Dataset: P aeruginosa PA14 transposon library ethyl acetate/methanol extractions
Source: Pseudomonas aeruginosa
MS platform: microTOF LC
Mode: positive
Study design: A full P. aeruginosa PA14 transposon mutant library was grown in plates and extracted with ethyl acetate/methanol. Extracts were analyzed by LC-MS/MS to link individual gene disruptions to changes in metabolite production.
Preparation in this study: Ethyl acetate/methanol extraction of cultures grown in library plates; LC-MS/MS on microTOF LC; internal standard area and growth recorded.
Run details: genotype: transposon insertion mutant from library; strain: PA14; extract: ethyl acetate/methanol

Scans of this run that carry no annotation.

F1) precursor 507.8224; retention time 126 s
110.0750 (0.208)
181.1004 (0.220)
191.0857 (0.133)
213.1266 (0.202)
217.1217 (1.000)
266.1281 (0.420)
302.1650 (0.130)
314.1772 (0.450)
329.1858 (0.154)
345.1715 (0.204)
346.1573 (0.227)
363.1796 (0.512)
473.2256 (0.150)
474.2196 (0.330)

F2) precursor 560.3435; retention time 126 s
70.0696 (0.051)
141.1073 (0.070)
168.0653 (0.103)
199.1131 (0.053)
203.1035 (0.369)
211.1446 (0.059)
217.1227 (1.000)
218.1258 (0.068)
219.1262 (0.052)
231.1018 (0.365)
232.0964 (0.071)
244.1614 (0.075)
245.1215 (0.157)
360.1954 (0.096)

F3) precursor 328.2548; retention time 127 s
70.0708 (0.259)
86.1003 (0.141)
116.0754 (0.100)
148.0252 (0.073)
152.1089 (0.078)
181.0949 (0.186)
183.1543 (0.147)
208.1060 (0.073)
213.1290 (0.127)
215.1448 (0.278)
225.1397 (0.088)
229.1602 (1.000)
230.1576 (0.094)
276.1761 (0.106)

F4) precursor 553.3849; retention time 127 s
130.0592 (0.033)
147.0792 (0.112)
169.1369 (0.042)
183.1586 (0.120)
197.1328 (0.042)
211.1489 (0.138)
227.1061 (0.058)
229.1600 (0.065)
244.1342 (1.000)
245.1356 (0.168)
310.2148 (0.046)
311.2136 (0.034)
408.2709 (0.033)
440.2605 (0.054)

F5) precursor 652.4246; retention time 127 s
70.0666 (0.132)
180.1175 (0.124)
195.1109 (0.096)
208.1140 (0.201)
209.0955 (0.124)
217.1250 (0.197)
244.1363 (0.154)
314.1765 (1.000)
315.1823 (0.088)
322.1811 (0.132)
339.2029 (0.282)
340.6705 (0.088)
530.2697 (0.100)
634.3612 (0.113)

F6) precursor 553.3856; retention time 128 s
130.0550 (0.031)
147.0803 (0.123)
183.1519 (0.112)
211.1488 (0.282)
212.1434 (0.035)
227.1076 (0.037)
229.1626 (0.043)
244.1336 (1.000)
245.1356 (0.102)
310.2106 (0.040)
343.2014 (0.039)

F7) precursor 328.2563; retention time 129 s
70.0677 (0.205)
86.0986 (0.131)
120.0508 (0.074)
123.0851 (0.085)
126.0533 (0.076)
155.0872 (0.074)
169.1366 (0.153)
173.0423 (0.123)
183.1556 (0.101)
185.1660 (0.076)
215.1419 (1.000)
216.1437 (0.107)
229.1575 (0.791)
230.1667 (0.163)

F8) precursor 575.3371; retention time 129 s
120.0886 (0.348)
198.1223 (0.174)
216.1044 (0.185)
217.1330 (0.491)
226.1221 (0.387)
229.1555 (0.216)
234.1150 (0.293)
245.1315 (0.868)
296.1782 (0.247)
324.1659 (0.181)
331.1652 (0.700)
428.2152 (1.000)
429.2194 (0.192)
447.2637 (0.258)

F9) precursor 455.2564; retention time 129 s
70.0667 (0.207)
84.0490 (0.127)
102.0586 (0.251)
181.0994 (1.000)
182.1078 (0.133)
183.1166 (0.356)
184.1230 (0.224)
209.0997 (0.315)
210.0980 (0.135)
211.1366 (0.185)
229.1223 (0.141)
245.1243 (0.207)
246.1527 (0.119)
302.7635 (0.122)

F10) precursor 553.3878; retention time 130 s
147.0806 (0.152)
183.1536 (0.094)
211.1488 (0.187)
244.1348 (1.000)
245.1361 (0.084)
310.2179 (0.034)

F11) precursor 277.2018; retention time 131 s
70.0694 (0.562)
84.0474 (0.210)
86.1005 (0.459)
98.0629 (0.248)
130.0534 (0.195)
147.0832 (0.373)
169.1392 (0.741)
183.1516 (0.770)
184.1577 (0.147)
194.1296 (0.123)
211.1461 (1.000)
227.1025 (0.524)
244.1314 (0.408)
264.2118 (0.116)

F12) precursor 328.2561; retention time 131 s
70.0667 (0.199)
85.0356 (0.100)
86.1018 (0.264)
98.0599 (0.065)
135.9665 (0.063)
172.0461 (0.106)
183.1534 (0.110)
191.0437 (0.075)
211.1542 (0.134)
215.1420 (1.000)
216.1462 (0.270)
227.1347 (0.071)
229.1619 (0.307)
245.1638 (0.075)

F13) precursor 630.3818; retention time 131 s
147.0767 (0.124)
200.1044 (0.055)
226.1263 (0.054)
227.1033 (0.057)
231.1477 (0.099)
240.1420 (0.178)
244.1347 (1.000)
245.1369 (0.149)
314.1699 (0.078)
327.6791 (0.051)
387.2135 (0.104)
391.1989 (0.359)
415.2129 (0.055)
419.2143 (0.066)

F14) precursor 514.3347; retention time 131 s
155.0875 (0.494)
169.1395 (0.327)
187.0752 (0.288)
197.1281 (0.355)
243.1382 (0.311)
256.1345 (0.201)
261.1480 (0.202)
284.1303 (1.000)
285.1334 (0.188)
302.1418 (0.160)
318.1730 (0.157)
383.1933 (0.147)
415.2232 (0.827)
416.2249 (0.143)

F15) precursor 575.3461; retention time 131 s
120.0837 (0.219)
183.1557 (0.117)
215.1347 (0.076)
217.1349 (0.394)
218.1398 (0.125)
226.1282 (0.195)
228.1287 (0.075)
245.1311 (0.282)
304.1978 (0.103)
314.1724 (0.079)
331.1638 (0.225)
428.2184 (1.000)
447.2511 (0.149)
558.2803 (0.077)

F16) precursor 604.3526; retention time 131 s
116.0725 (0.156)
136.0790 (0.386)
169.1368 (0.634)
197.1310 (0.386)
227.1060 (1.000)
233.1314 (0.718)
244.1329 (0.191)
261.1274 (0.748)
326.1769 (0.977)
360.1992 (0.209)
441.2450 (0.303)
461.2493 (0.205)
489.2368 (0.553)
490.2347 (0.179)

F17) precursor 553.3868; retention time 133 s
147.0804 (0.138)
169.1389 (0.048)
183.1529 (0.146)
211.1484 (0.233)
212.1446 (0.035)
227.1054 (0.082)
229.1578 (0.058)
230.1173 (0.048)
244.1340 (1.000)
245.1289 (0.144)
310.2170 (0.062)
343.1980 (0.040)
440.2527 (0.032)

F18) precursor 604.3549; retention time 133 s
136.0788 (0.299)
169.1368 (0.355)
197.1330 (0.375)
227.1083 (0.714)
233.1322 (0.656)
245.1159 (0.185)
261.1278 (1.000)
262.1345 (0.186)
326.1746 (0.760)
327.1802 (0.290)
360.1952 (0.369)
441.2368 (0.265)
461.2418 (0.186)
489.2392 (0.459)

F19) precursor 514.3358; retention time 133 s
155.0849 (0.484)
159.0839 (0.095)
169.1375 (0.240)
187.0756 (0.210)
229.1582 (0.147)
243.1390 (0.166)
256.1277 (0.104)
284.1261 (1.000)
285.1335 (0.114)
318.1712 (0.133)
355.2115 (0.090)
383.1952 (0.173)
415.2215 (0.718)
416.2275 (0.188)

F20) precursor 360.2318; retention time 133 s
70.0640 (0.136)
104.0502 (0.072)
120.0857 (0.072)
132.1070 (0.074)
153.0440 (0.070)
174.1004 (0.077)
181.0997 (0.074)
212.0938 (0.072)
214.1167 (0.070)
217.1384 (0.147)
229.1601 (1.000)
230.1581 (0.341)
244.1268 (0.081)
247.1155 (0.269)

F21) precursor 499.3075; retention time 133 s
181.1047 (0.138)
191.0859 (0.320)
199.1184 (0.113)
217.1232 (1.000)
229.1485 (0.111)
272.1437 (0.155)
314.1774 (0.305)
346.1576 (0.303)
352.1546 (0.239)
363.1787 (0.153)
371.1358 (0.111)
428.2149 (0.175)
474.2185 (0.355)
475.2247 (0.143)

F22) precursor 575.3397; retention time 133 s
110.0776 (0.112)
115.0888 (0.103)
120.0869 (0.287)
198.1265 (0.103)
216.1031 (0.150)
217.1373 (0.668)
226.1196 (0.299)
234.1051 (0.150)
245.1307 (0.341)
314.1429 (0.325)
323.1725 (0.124)
331.1682 (0.365)
428.2179 (1.000)
429.2224 (0.289)

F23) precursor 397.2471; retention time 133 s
70.0692 (0.134)
72.0870 (0.160)
110.0784 (0.265)
143.1261 (0.155)
155.0951 (0.171)
159.0896 (0.110)
183.1531 (0.226)
217.1212 (0.147)
221.1029 (0.150)
229.1571 (1.000)
249.1099 (0.184)
266.1224 (0.157)
293.0600 (0.108)
345.1775 (0.136)

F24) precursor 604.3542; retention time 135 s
116.0748 (0.202)
136.0795 (0.494)
169.1366 (0.523)
197.1327 (0.461)
227.1077 (1.000)
229.1235 (0.184)
233.1316 (0.461)
261.1292 (0.925)
326.1751 (0.852)
342.1830 (0.122)
360.1973 (0.470)
441.2369 (0.144)
461.2436 (0.182)
489.2369 (0.576)

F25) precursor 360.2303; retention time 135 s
70.0689 (0.069)
104.0562 (0.147)
116.0757 (0.039)
120.0859 (0.079)
181.0984 (0.044)
183.1519 (0.067)
201.1129 (0.049)
217.1364 (0.034)
229.1590 (1.000)
230.1617 (0.195)
231.1552 (0.031)
248.1372 (0.033)
263.1426 (0.043)

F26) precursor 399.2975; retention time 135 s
86.1029 (0.091)
87.1053 (0.072)
139.0836 (0.077)
156.1247 (0.072)
164.0727 (0.064)
166.0627 (0.060)
171.1194 (0.072)
183.1512 (0.141)
185.1714 (0.079)
214.1077 (0.083)
229.1598 (1.000)
230.1569 (0.141)
237.1267 (0.077)
261.1251 (0.073)

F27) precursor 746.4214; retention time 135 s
70.0668 (0.411)
167.0828 (0.158)
195.0794 (0.141)
217.1382 (0.543)
235.2459 (0.141)
244.1719 (1.000)
245.1648 (0.228)
259.0788 (0.228)
324.1466 (0.145)
328.1374 (0.257)
356.1310 (0.249)
475.2120 (0.349)
488.2827 (0.166)
682.3552 (0.477)

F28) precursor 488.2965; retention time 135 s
110.0711 (0.113)
120.0819 (0.126)
136.0781 (0.202)
147.0804 (0.364)
201.1217 (0.220)
211.1457 (0.128)
217.1381 (0.516)
234.1259 (0.126)
244.1326 (1.000)
245.1258 (0.560)
246.1354 (0.194)
261.1295 (0.139)
341.1866 (0.667)
342.1808 (0.278)

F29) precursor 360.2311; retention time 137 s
70.0692 (0.135)
104.0559 (0.145)
183.1537 (0.096)
201.1117 (0.041)
217.1329 (0.031)
229.1606 (1.000)
230.1616 (0.125)

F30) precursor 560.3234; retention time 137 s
70.0707 (0.033)
120.0846 (0.049)
141.1098 (0.071)
148.0630 (0.034)
169.1010 (0.261)
170.1044 (0.043)
217.1354 (0.097)
245.1178 (1.000)
246.1243 (0.079)
298.1592 (0.034)
316.1701 (0.114)
392.1863 (0.075)
489.2495 (0.033)

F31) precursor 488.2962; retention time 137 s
120.0833 (0.198)
147.0818 (0.250)
211.1490 (0.126)
212.1443 (0.133)
217.1369 (0.595)
244.1334 (0.747)
245.1323 (0.734)
246.1256 (0.115)
247.1317 (0.146)
263.1411 (0.115)
279.1403 (0.159)
324.1685 (0.094)
341.1849 (1.000)
342.1892 (0.250)

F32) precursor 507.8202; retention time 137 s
191.0838 (0.241)
213.1274 (0.302)
217.1215 (1.000)
237.1170 (0.256)
245.1087 (0.188)
263.1422 (0.219)
267.1336 (0.225)
300.1538 (0.333)
314.1823 (0.414)
345.1771 (0.269)
346.1588 (0.259)
363.1812 (0.296)
473.2201 (0.204)
474.2142 (0.343)

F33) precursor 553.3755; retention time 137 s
167.0861 (0.093)
195.0847 (0.114)
211.1456 (0.125)
212.1067 (0.214)
213.0911 (0.154)
229.1640 (0.270)
230.1174 (1.000)
233.1292 (0.077)
240.1498 (0.063)
244.1361 (0.306)
245.1183 (0.152)
267.1375 (0.078)
325.1914 (0.104)
360.2031 (0.075)

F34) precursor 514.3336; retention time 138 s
120.0859 (0.217)
132.1072 (0.106)
155.0837 (0.320)
183.1529 (0.126)
187.0768 (0.109)
215.1382 (0.111)
225.1212 (0.111)
229.1591 (1.000)
243.1365 (0.189)
284.1295 (0.214)
285.2027 (0.111)
318.1611 (0.120)
355.1953 (0.109)
415.2191 (0.171)

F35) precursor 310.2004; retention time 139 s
70.0685 (0.406)
84.0826 (0.343)
104.0585 (0.175)
120.0858 (0.397)
124.0788 (0.175)
130.0892 (0.225)
131.0924 (0.140)
147.1119 (0.370)
181.0997 (0.126)
217.1365 (0.660)
226.1608 (0.430)
244.1685 (1.000)
245.1643 (0.189)
300.1721 (0.238)

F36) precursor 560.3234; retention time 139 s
70.0684 (0.034)
120.0835 (0.050)
141.1072 (0.180)
169.1013 (0.396)
170.1007 (0.050)
217.1370 (0.094)
245.1190 (1.000)
246.1221 (0.090)
298.1612 (0.059)
316.1702 (0.059)
360.1988 (0.045)
392.1898 (0.101)
489.2303 (0.037)

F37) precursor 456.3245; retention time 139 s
86.0986 (0.139)
115.0925 (0.147)
169.1381 (0.286)
197.1323 (0.350)
198.1256 (0.591)
226.1238 (0.858)
227.1234 (0.300)
229.1628 (0.152)
242.1506 (0.338)
243.1405 (0.518)
260.1655 (0.295)
340.1944 (0.411)
357.2126 (1.000)
358.2182 (0.173)

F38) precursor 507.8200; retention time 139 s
101.0744 (0.230)
181.1014 (0.302)
208.1151 (0.227)
217.1208 (1.000)
227.1230 (0.309)
238.1286 (0.205)
245.1237 (0.205)
255.1112 (0.212)
266.1277 (0.479)
312.1942 (0.241)
314.1746 (0.525)
328.1783 (0.205)
363.1843 (0.737)
474.2097 (0.263)

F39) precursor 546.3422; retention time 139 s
70.0700 (0.129)
136.0790 (0.129)
143.1205 (0.229)
193.1484 (0.096)
202.0905 (0.122)
217.0743 (0.102)
227.1270 (0.094)
229.1390 (0.098)
233.1329 (1.000)
234.1300 (0.216)
261.1292 (0.431)
262.1270 (0.142)
279.1367 (0.229)
376.1925 (0.098)

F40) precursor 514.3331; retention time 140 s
70.0723 (0.061)
159.0811 (0.124)
183.1529 (0.059)
187.0758 (0.131)
229.1594 (1.000)
230.1601 (0.206)
241.1253 (0.030)
284.1249 (0.053)
328.2267 (0.038)

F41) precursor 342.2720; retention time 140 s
70.0716 (0.285)
84.0510 (0.105)
86.1012 (0.185)
98.1040 (0.043)
132.1070 (0.043)
139.0909 (0.045)
183.1517 (0.167)
197.1285 (0.047)
211.1424 (0.045)
218.0991 (0.080)
229.1584 (1.000)
230.1642 (0.080)
237.1362 (0.048)
330.1181 (0.048)

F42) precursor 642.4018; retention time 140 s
115.0866 (0.110)
198.1256 (0.111)
226.1217 (0.786)
227.1219 (0.159)
229.1477 (0.089)
258.1175 (0.104)
355.1618 (0.448)
356.1697 (0.140)
357.1791 (0.210)
375.1964 (0.175)
454.2297 (0.096)
455.2203 (0.275)
472.2396 (1.000)
473.2442 (0.163)

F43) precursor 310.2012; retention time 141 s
70.0712 (0.288)
84.0828 (0.176)
104.0558 (0.242)
120.0863 (0.423)
129.1055 (0.076)
130.0862 (0.299)
147.1177 (0.316)
217.1369 (0.429)
218.1369 (0.148)
226.1584 (0.202)
227.1221 (0.085)
244.1682 (1.000)
245.1685 (0.081)
300.1707 (0.141)

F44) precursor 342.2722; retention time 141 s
70.0670 (0.144)
81.0741 (0.107)
86.0987 (0.200)
116.0752 (0.085)
156.1045 (0.099)
175.1613 (0.085)
183.1552 (0.200)
196.1002 (0.093)
197.1579 (0.085)
205.0366 (0.087)
229.1572 (1.000)
230.1662 (0.259)
231.1519 (0.101)
239.0930 (0.093)

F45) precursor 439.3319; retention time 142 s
70.0718 (0.158)
86.1006 (0.190)
98.0596 (0.111)
101.0742 (0.111)
127.0928 (0.105)
183.1524 (0.582)
211.1476 (0.854)
212.1385 (0.126)
213.1212 (0.187)
229.1556 (1.000)
230.1639 (0.140)
324.2314 (0.135)
326.2050 (0.749)
327.2162 (0.137)

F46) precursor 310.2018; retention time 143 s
70.0675 (0.296)
84.0826 (0.142)
104.0595 (0.135)
120.0858 (0.380)
129.1081 (0.090)
130.0899 (0.287)
147.1188 (0.323)
209.1310 (0.075)
217.1372 (0.317)
218.1401 (0.141)
226.1581 (0.131)
244.1695 (1.000)
245.1399 (0.093)
300.1711 (0.175)

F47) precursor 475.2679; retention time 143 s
70.0715 (0.076)
126.0517 (0.037)
154.0521 (0.038)
159.0722 (0.035)
171.0797 (0.238)
183.1534 (0.046)
219.0828 (0.265)
229.1586 (1.000)
230.1608 (0.101)
247.0729 (0.037)
314.6673 (0.031)

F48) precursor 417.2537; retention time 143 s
70.0718 (0.065)
116.0683 (0.114)
120.0873 (0.158)
121.0902 (0.065)
127.0907 (0.651)
145.0542 (0.116)
155.0853 (1.000)
156.0824 (0.080)
157.0935 (0.070)
233.0892 (0.083)
244.1659 (0.075)
256.1522 (0.095)
302.1552 (0.121)
303.1556 (0.066)

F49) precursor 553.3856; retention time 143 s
167.0864 (0.093)
183.1520 (0.209)
184.1127 (0.112)
211.1472 (0.182)
212.1093 (0.458)
229.1585 (1.000)
239.1430 (0.177)
267.1399 (0.114)
308.1613 (0.102)
309.1492 (0.244)
325.1908 (0.187)
326.1825 (0.134)
343.2030 (0.107)
440.2515 (0.261)

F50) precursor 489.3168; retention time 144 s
86.1025 (0.094)
116.0738 (0.227)
136.0787 (0.257)
183.1531 (0.388)
211.1482 (0.740)
217.1351 (0.189)
233.1321 (1.000)
234.1316 (0.067)
245.1372 (0.088)
261.1275 (0.627)
263.1385 (0.220)
279.1368 (0.277)
376.1923 (0.136)
377.1825 (0.078)

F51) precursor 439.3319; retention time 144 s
87.1049 (0.054)
116.0752 (0.079)
183.1525 (0.417)
184.1518 (0.055)
211.1474 (0.416)
212.1526 (0.057)
229.1580 (1.000)
230.1640 (0.177)
255.1523 (0.059)
256.1318 (0.057)
326.2103 (0.661)
327.2253 (0.069)
333.1701 (0.072)
342.1448 (0.103)

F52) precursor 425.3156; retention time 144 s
70.0677 (0.214)
86.0966 (0.116)
116.0710 (0.159)
126.0581 (0.079)
169.1351 (0.468)
183.1507 (0.642)
184.1532 (0.092)
185.1673 (0.096)
197.1301 (0.386)
211.1464 (1.000)
212.1488 (0.081)
215.1445 (0.715)
282.2166 (0.085)
310.2144 (0.096)

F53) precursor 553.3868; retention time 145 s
183.1526 (0.124)
184.1116 (0.092)
211.1465 (0.161)
212.1073 (0.472)
229.1593 (1.000)
230.1637 (0.084)
239.1420 (0.093)
267.1386 (0.078)
308.1649 (0.083)
309.1496 (0.231)
325.1906 (0.318)
326.1794 (0.105)
343.2022 (0.152)
440.2542 (0.177)

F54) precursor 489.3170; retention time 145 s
116.0759 (0.114)
120.0766 (0.077)
136.0788 (0.430)
183.1523 (0.442)
201.1249 (0.090)
211.1467 (0.674)
233.1315 (1.000)
234.1350 (0.111)
261.1265 (0.680)
263.1449 (0.176)
279.1353 (0.519)
280.1443 (0.095)
374.2065 (0.149)
376.1873 (0.211)

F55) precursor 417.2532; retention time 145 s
70.0666 (0.113)
84.0859 (0.119)
116.0753 (0.235)
120.0878 (0.162)
127.0915 (0.371)
128.0889 (0.165)
155.0844 (1.000)
156.0887 (0.128)
217.1289 (0.226)
218.1364 (0.101)
284.1477 (0.194)
323.1709 (0.110)
340.7997 (0.130)
382.1697 (0.107)

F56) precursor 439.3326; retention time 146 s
98.0597 (0.047)
116.0745 (0.096)
150.1342 (0.047)
183.1511 (0.562)
195.1164 (0.053)
211.1464 (0.462)
213.1410 (0.048)
229.1559 (1.000)
230.1611 (0.074)
269.1928 (0.044)
298.0786 (0.059)
326.2101 (0.586)
327.2126 (0.108)
416.2040 (0.049)

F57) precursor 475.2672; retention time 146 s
84.0859 (0.136)
153.0741 (0.114)
166.0950 (0.114)
171.0788 (0.373)
185.1014 (0.136)
208.1426 (0.178)
213.0860 (0.127)
217.1303 (0.123)
224.1078 (0.148)
229.1582 (1.000)
230.1529 (0.169)
246.1623 (0.140)
354.1664 (0.148)
473.1676 (0.119)

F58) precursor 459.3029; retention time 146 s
70.0596 (0.067)
169.1367 (0.203)
183.1553 (0.107)
195.1197 (0.087)
196.1182 (0.070)
197.1303 (0.152)
215.1062 (0.060)
229.1555 (0.076)
245.1213 (0.077)
263.1442 (1.000)
264.1494 (0.152)
358.2206 (0.071)
360.1968 (0.663)
361.2021 (0.229)

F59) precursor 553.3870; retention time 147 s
125.0744 (0.089)
183.1546 (0.123)
195.0787 (0.074)
211.1467 (0.178)
212.1064 (0.529)
229.1590 (1.000)
230.1627 (0.179)
239.1421 (0.127)
267.1411 (0.076)
308.1646 (0.081)
309.1502 (0.179)
325.1857 (0.300)
343.2038 (0.143)
440.2554 (0.213)

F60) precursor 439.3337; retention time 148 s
70.0692 (0.090)
86.0975 (0.107)
116.0766 (0.040)
126.0584 (0.046)
183.1531 (0.453)
211.1468 (0.250)
212.1467 (0.051)
229.1581 (1.000)
230.1602 (0.091)
231.1598 (0.048)
326.2113 (0.654)
327.2163 (0.108)

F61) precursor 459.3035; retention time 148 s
70.0688 (0.075)
126.0581 (0.115)
169.1390 (0.480)
195.1183 (0.053)
197.1350 (0.224)
229.1526 (0.058)
233.0995 (0.054)
245.1270 (0.046)
245.2134 (0.043)
263.1429 (1.000)
264.1434 (0.182)
348.1963 (0.097)
360.1963 (0.720)
361.2005 (0.090)

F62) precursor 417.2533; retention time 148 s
70.0706 (0.192)
116.0755 (0.258)
120.0871 (0.156)
127.0903 (0.374)
155.0860 (1.000)
212.0974 (0.131)
217.1317 (0.134)
221.1123 (0.087)
245.1887 (0.085)
263.1427 (0.109)
312.1516 (0.076)
320.1303 (0.120)
324.7085 (0.091)
342.2253 (0.078)

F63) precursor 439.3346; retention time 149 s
70.0710 (0.135)
86.1010 (0.087)
98.0631 (0.047)
126.0609 (0.076)
183.1530 (0.381)
195.1163 (0.042)
211.1487 (0.386)
212.1530 (0.059)
229.1599 (0.975)
230.1628 (0.131)
326.2124 (1.000)
327.2117 (0.119)

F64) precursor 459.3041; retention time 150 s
70.0674 (0.104)
98.0627 (0.051)
166.0873 (0.038)
169.1375 (0.172)
195.1185 (0.050)
197.1319 (0.234)
229.1247 (0.048)
263.1423 (1.000)
264.1440 (0.052)
348.1813 (0.069)
360.1966 (0.615)
361.2023 (0.058)
428.8488 (0.043)
445.0370 (0.038)

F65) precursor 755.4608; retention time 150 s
167.0860 (0.066)
184.1126 (0.089)
212.1079 (0.695)
229.1597 (1.000)
230.1599 (0.143)
267.1342 (0.069)
309.1487 (0.062)
316.1537 (0.127)
325.1928 (0.066)
326.1753 (0.075)
423.2217 (0.082)
440.2534 (0.814)
441.2555 (0.135)
527.2411 (0.097)

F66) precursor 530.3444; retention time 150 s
120.0853 (0.265)
127.0918 (0.298)
155.0860 (0.229)
174.7994 (0.117)
183.1536 (0.238)
212.0978 (0.117)
213.0829 (0.117)
217.1359 (0.196)
229.1602 (1.000)
245.1340 (0.145)
286.1730 (0.120)
383.2280 (0.133)
384.2525 (0.145)
478.2155 (0.114)

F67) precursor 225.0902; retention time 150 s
97.9716 (0.100)
103.0579 (0.095)
129.0481 (0.083)
152.0542 (0.129)
153.0461 (0.097)
179.0660 (1.000)
180.0629 (0.140)
181.0918 (0.049)
183.0868 (0.057)
197.1019 (0.075)
207.0583 (0.281)

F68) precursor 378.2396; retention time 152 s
70.0698 (0.414)
86.1005 (0.766)
115.0555 (0.261)
157.0686 (0.635)
167.0874 (0.670)
183.1551 (0.232)
184.1157 (0.236)
203.0693 (0.404)
212.1047 (0.537)
229.1593 (1.000)
230.1590 (0.308)
264.1356 (0.209)
298.1481 (0.212)
309.1505 (0.507)

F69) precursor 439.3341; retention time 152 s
70.0681 (0.098)
86.1005 (0.136)
98.0611 (0.052)
116.0748 (0.068)
167.1506 (0.046)
183.1526 (0.769)
184.1559 (0.122)
195.1173 (0.057)
211.1484 (0.629)
212.1514 (0.108)
229.1597 (1.000)
230.1611 (0.139)
326.2126 (0.552)
327.2141 (0.175)

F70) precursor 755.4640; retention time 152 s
167.0851 (0.145)
184.1148 (0.099)
212.1081 (0.624)
213.1072 (0.063)
229.1594 (1.000)
230.1621 (0.087)
309.1568 (0.051)
316.1543 (0.100)
326.1757 (0.049)
343.2023 (0.103)
423.2294 (0.077)
440.2552 (0.644)
441.2549 (0.167)
527.2484 (0.052)

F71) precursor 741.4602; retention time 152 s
155.0862 (0.279)
183.1522 (0.201)
213.0924 (0.181)
217.1364 (0.201)
230.1137 (1.000)
244.1337 (0.181)
252.1411 (0.201)
337.2354 (0.286)
365.2244 (0.226)
366.2353 (0.178)
484.2977 (0.329)
512.2896 (0.598)
513.2883 (0.281)
594.3315 (0.201)

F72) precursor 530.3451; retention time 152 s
127.0895 (0.179)
155.0875 (0.499)
201.1284 (0.095)
217.1362 (0.202)
229.1577 (1.000)
230.1629 (0.168)
245.1333 (0.112)
246.1243 (0.097)
261.1458 (0.088)
263.1377 (0.088)
284.1514 (0.196)
337.2329 (0.086)
341.1893 (0.078)
383.2173 (0.164)

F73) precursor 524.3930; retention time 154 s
86.0969 (0.077)
169.1359 (1.000)
170.1339 (0.132)
185.1692 (0.221)
197.1319 (0.926)
198.1338 (0.189)
199.1475 (0.079)
213.1653 (0.613)
214.1636 (0.074)
215.1470 (0.219)
229.1558 (0.077)
310.2185 (0.283)
312.1958 (0.155)
411.1877 (0.072)

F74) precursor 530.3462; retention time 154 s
120.0875 (0.144)
127.0896 (0.265)
155.0831 (0.367)
229.1605 (1.000)
230.1615 (0.375)
240.1793 (0.107)
245.1317 (0.263)
263.1375 (0.100)
286.1828 (0.124)
302.1482 (0.131)
371.2146 (0.102)
383.2330 (0.217)
387.1840 (0.129)
408.1559 (0.100)

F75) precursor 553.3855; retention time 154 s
155.1191 (0.124)
183.1541 (0.150)
185.0932 (0.147)
200.1457 (0.238)
211.1427 (0.371)
212.1115 (0.219)
213.0949 (0.197)
228.1362 (0.126)
229.1583 (1.000)
230.1641 (0.195)
326.2139 (0.957)
327.2095 (0.266)
344.1832 (0.188)
392.1921 (0.112)

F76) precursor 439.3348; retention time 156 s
70.0692 (0.058)
86.1005 (0.086)
98.0633 (0.040)
116.0751 (0.121)
183.1531 (1.000)
184.1548 (0.086)
211.1486 (0.950)
212.1505 (0.082)
229.1588 (0.253)
230.1612 (0.033)
324.2309 (0.042)
326.2106 (0.130)

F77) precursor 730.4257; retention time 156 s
70.0699 (0.041)
129.1092 (0.051)
147.1164 (0.070)
167.0865 (0.037)
217.1384 (0.263)
226.1612 (0.200)
244.1709 (1.000)
245.1728 (0.107)
340.1379 (0.213)
341.1473 (0.044)
391.2408 (0.044)
459.2106 (0.098)
487.2015 (0.047)
488.2920 (0.162)

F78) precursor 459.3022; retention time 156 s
70.0669 (0.142)
116.0768 (0.065)
138.0555 (0.071)
169.1369 (0.130)
195.1185 (0.064)
197.1353 (0.099)
213.1263 (0.084)
251.1357 (0.081)
263.1449 (1.000)
264.1508 (0.102)
360.1912 (0.637)
361.2051 (0.104)
364.2292 (0.083)
365.2358 (0.058)

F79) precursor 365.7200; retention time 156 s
70.0709 (0.170)
72.0817 (0.130)
84.0436 (0.150)
104.0632 (0.117)
122.0665 (0.117)
155.0872 (0.180)
167.0832 (0.710)
170.0702 (0.133)
199.1348 (0.107)
217.1352 (0.430)
218.1389 (0.217)
226.1588 (0.297)
231.0992 (0.110)
244.1714 (1.000)

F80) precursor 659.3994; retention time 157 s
84.0861 (0.055)
141.1066 (0.170)
169.1030 (0.182)
199.1097 (0.302)
211.0869 (0.052)
217.1353 (0.111)
227.1110 (0.282)
230.1301 (0.060)
245.1296 (0.179)
316.1699 (0.130)
317.1560 (0.055)
344.1856 (1.000)
345.1866 (0.139)
492.2535 (0.102)

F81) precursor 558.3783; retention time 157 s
171.1609 (0.067)
195.1093 (0.075)
197.1347 (0.048)
200.1922 (0.047)
213.0953 (0.085)
226.1262 (0.060)
229.1594 (0.119)
230.1573 (0.055)
247.1205 (0.052)
263.1437 (0.702)
264.1489 (0.135)
328.2216 (0.049)
360.1947 (1.000)
361.2021 (0.244)

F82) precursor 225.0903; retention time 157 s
101.9543 (0.092)
129.0407 (0.059)
138.9632 (0.092)
152.0506 (0.161)
153.0489 (0.149)
170.0287 (0.071)
178.0471 (0.073)
179.0641 (1.000)
179.8752 (0.057)
180.0681 (0.142)
197.0749 (0.061)
198.0784 (0.066)
207.0579 (0.489)
208.0629 (0.123)

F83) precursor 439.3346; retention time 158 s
70.0696 (0.127)
86.1009 (0.092)
116.0741 (0.153)
183.1527 (0.940)
184.1540 (0.074)
211.1483 (1.000)
212.1500 (0.076)
229.1590 (0.323)
230.1586 (0.063)
324.2282 (0.050)
326.2115 (0.147)

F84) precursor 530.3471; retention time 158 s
70.0682 (0.089)
120.0836 (0.091)
127.0893 (0.147)
155.0825 (0.202)
218.1384 (0.058)
229.1598 (1.000)
230.1575 (0.121)
245.1342 (0.253)
274.1598 (0.070)
286.1772 (0.268)
302.1472 (0.075)
365.2219 (0.059)
383.2303 (0.299)
393.2103 (0.069)

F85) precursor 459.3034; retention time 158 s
126.0608 (0.082)
136.1076 (0.056)
169.1376 (0.236)
195.1176 (0.068)
197.1325 (0.149)
224.0986 (0.065)
263.1435 (1.000)
264.1464 (0.084)
265.1469 (0.067)
281.1903 (0.055)
299.1475 (0.068)
311.1053 (0.061)
360.1974 (0.592)
361.1959 (0.062)

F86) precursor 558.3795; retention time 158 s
70.0688 (0.062)
126.0604 (0.031)
171.1517 (0.065)
195.1144 (0.044)
198.1321 (0.032)
199.1497 (0.051)
263.1437 (0.831)
264.1449 (0.081)
360.1957 (1.000)
361.2003 (0.151)
362.1981 (0.032)

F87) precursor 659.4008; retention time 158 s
141.1013 (0.077)
169.1027 (0.191)
199.1088 (0.235)
217.1399 (0.115)
227.1069 (0.366)
229.1238 (0.086)
245.1338 (0.072)
247.1301 (0.077)
316.1695 (0.142)
344.1851 (1.000)
345.1887 (0.112)
346.1882 (0.082)
413.2183 (0.088)
491.2490 (0.144)

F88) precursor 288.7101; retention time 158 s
70.0691 (0.078)
84.0451 (0.060)
86.0968 (0.120)
95.0598 (0.060)
110.0754 (0.747)
111.0815 (0.104)
116.0755 (0.211)
155.0924 (0.102)
178.1380 (1.000)
220.1466 (0.064)
223.1568 (0.515)
224.1615 (0.064)
233.1482 (0.075)
251.1566 (0.265)

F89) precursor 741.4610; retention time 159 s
155.0829 (0.201)
183.1557 (0.302)
217.1388 (0.236)
230.1167 (1.000)
240.1752 (0.260)
337.2296 (0.518)
365.2198 (0.441)
399.2081 (0.156)
484.2968 (0.727)
485.3054 (0.184)
497.2816 (0.151)
512.2894 (0.729)
513.2916 (0.236)
594.3288 (0.173)

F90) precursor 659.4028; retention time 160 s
120.0852 (0.061)
141.1060 (0.146)
169.1002 (0.264)
199.1103 (0.133)
217.1352 (0.055)
227.1063 (0.245)
228.1098 (0.040)
229.1232 (0.094)
245.1287 (0.047)
247.1277 (0.045)
316.1690 (0.065)
344.1854 (1.000)
345.1880 (0.106)
491.2541 (0.066)

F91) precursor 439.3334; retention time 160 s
70.0686 (0.062)
86.1004 (0.124)
98.0614 (0.066)
116.0740 (0.149)
126.0623 (0.061)
183.1533 (0.917)
184.1613 (0.059)
211.1497 (1.000)
212.1446 (0.056)
229.1575 (0.508)
230.1570 (0.071)
326.2106 (0.355)
327.2082 (0.077)
329.8167 (0.047)
